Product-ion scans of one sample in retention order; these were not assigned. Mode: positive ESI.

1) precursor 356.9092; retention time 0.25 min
# above 60% of base peak
90.977	220.935
# 5-25%
91.903	135.873	288.922

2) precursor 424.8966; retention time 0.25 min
# above 60% of base peak
90.977	220.934
# 25-60%
288.922
# below 5%
107.929	153.985	278.091

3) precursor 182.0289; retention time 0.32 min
# above 60% of base peak
159.013
# 5-25%
116.966	130.982	144.997	156.997
# below 5%
154.981

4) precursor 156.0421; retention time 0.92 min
# above 60% of base peak
156.042
# 5-25%
72.937	74.097	113.964	114.966	130.063
# below 5%
68.994	73.938	89.031	114.948	131.974	132.975

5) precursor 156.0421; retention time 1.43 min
# above 60% of base peak
156.042
# 5-25%
72.937	74.097	113.963	130.063
# below 5%
73.938	90.947	96.969	114.966	115.963	131.974	132.975

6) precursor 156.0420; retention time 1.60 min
# above 60% of base peak
156.042
# 5-25%
74.097	113.963	130.063
# below 5%
50.900	72.937	90.947	114.949	114.966	115.964	131.974	132.959	132.976

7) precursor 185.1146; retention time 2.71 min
# above 60% of base peak
185.115
# 25-60%
84.960
# 5-25%
102.970	143.997	162.007
# below 5%
56.965	64.037	97.991	112.075	116.002	120.981	133.118	134.012	180.018

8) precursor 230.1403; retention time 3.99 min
# above 60% of base peak
230.140
# 5-25%
61.884	65.085	84.959	124.087	148.087	206.928	226.176
# below 5%
77.052

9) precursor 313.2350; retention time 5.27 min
# above 60% of base peak
313.235
# 5-25%
53.949	84.960	91.907	170.200	248.900	266.911	302.284

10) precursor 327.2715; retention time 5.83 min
# above 60% of base peak
95.016
# 25-60%
327.271
# 5-25%
77.005	113.026	142.057	310.310
# below 5%
51.010	69.897	69.999	98.080	104.051	147.149

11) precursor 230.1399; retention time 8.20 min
# above 60% of base peak
230.140
# 5-25%
56.067	85.019	148.087	189.114	201.107

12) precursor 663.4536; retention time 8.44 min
# above 60% of base peak
495.265
# 25-60%
57.070	383.139	439.202	551.326
# 5-25%
91.010	109.916	159.900	182.028	309.881	327.077	495.780	539.883	607.386

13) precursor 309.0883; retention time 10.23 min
# above 60% of base peak
268.062
# 25-60%
90.977
# 5-25%
227.035	228.019	229.014	251.035	309.090
# below 5%
121.966	138.993	186.992	210.009	220.884	227.129	245.044

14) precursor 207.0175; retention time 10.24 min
# above 60% of base peak
115.964
# 25-60%
133.974
# 5-25%
116.972	156.991	165.991	184.001

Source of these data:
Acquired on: Q Exactive
Material: drug tablet or capsule
Method: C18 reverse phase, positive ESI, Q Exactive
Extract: methanol-water (1:1)
Drug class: macrolide
Project: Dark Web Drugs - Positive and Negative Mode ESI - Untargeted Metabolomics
